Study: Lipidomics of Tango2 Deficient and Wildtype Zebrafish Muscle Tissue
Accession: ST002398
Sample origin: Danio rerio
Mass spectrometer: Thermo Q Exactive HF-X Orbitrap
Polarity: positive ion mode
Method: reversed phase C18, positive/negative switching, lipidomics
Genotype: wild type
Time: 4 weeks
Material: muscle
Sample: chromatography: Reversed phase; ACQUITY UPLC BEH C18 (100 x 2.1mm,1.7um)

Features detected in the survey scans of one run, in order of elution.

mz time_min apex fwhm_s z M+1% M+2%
639.381 8.29 2.5e6 7 - - -
355.070 8.29 2.3e6 43 - - -
335.258 8.32 1.3e7 8 1 24 -
600.462 8.32 1.2e7 9 1 40 -
605.418 8.32 1.0e7 8 1 43 -
583.435 8.32 9.7e6 8 1 41 -
882.521 8.32 8.1e6 35 - - -
1057.297 8.32 6.5e6 479 - - -
621.392 8.32 4.2e6 5 - - -
1689.080 8.32 3.9e6 8 - - -
1424.393 8.32 3.6e6 204 - - -
774.543 8.32 3.1e6 9 - - -
565.425 8.32 3.0e6 7 - - -
242.284 8.34 9.9e6 285 - - -
739.504 8.34 4.3e6 13 - - -
1573.431 8.34 3.6e6 62 - - -
1796.487 8.34 3.4e6 136 - - -
1648.449 8.34 3.1e6 165 - - -
916.582 8.34 2.7e6 7 - - -
894.601 8.36 5.4e7 10 1 61 19
679.448 8.36 4.0e7 11 1 48 12
788.559 8.36 3.7e7 9 1 53 -
866.570 8.36 2.8e7 9 1 52 17
1706.118 8.36 1.9e7 9 1 92 57
1630.087 8.36 1.0e7 8 1 115 -
1054.298 8.36 9.3e6 488 - - -
623.386 8.36 6.0e6 13 1 48 -
982.278 8.36 4.4e6 163 - - -
550.330 8.36 2.9e6 7 - - -
567.323 8.36 2.4e6 5 - - -
846.564 8.38 5.3e7 11 1 56 19
916.526 8.38 3.8e7 10 1 62 23
884.578 8.38 3.1e7 10 1 57 21
661.438 8.38 9.9e6 8 1 54 13
841.476 8.38 9.5e6 8 1 33 -
750.504 8.38 7.4e6 13 1 48 -
639.583 8.38 3.5e6 20 - - -
734.531 8.38 2.6e6 10 - - -
219.767 8.38 2.5e6 7 - - -
838.574 8.38 2.4e6 8 - - -
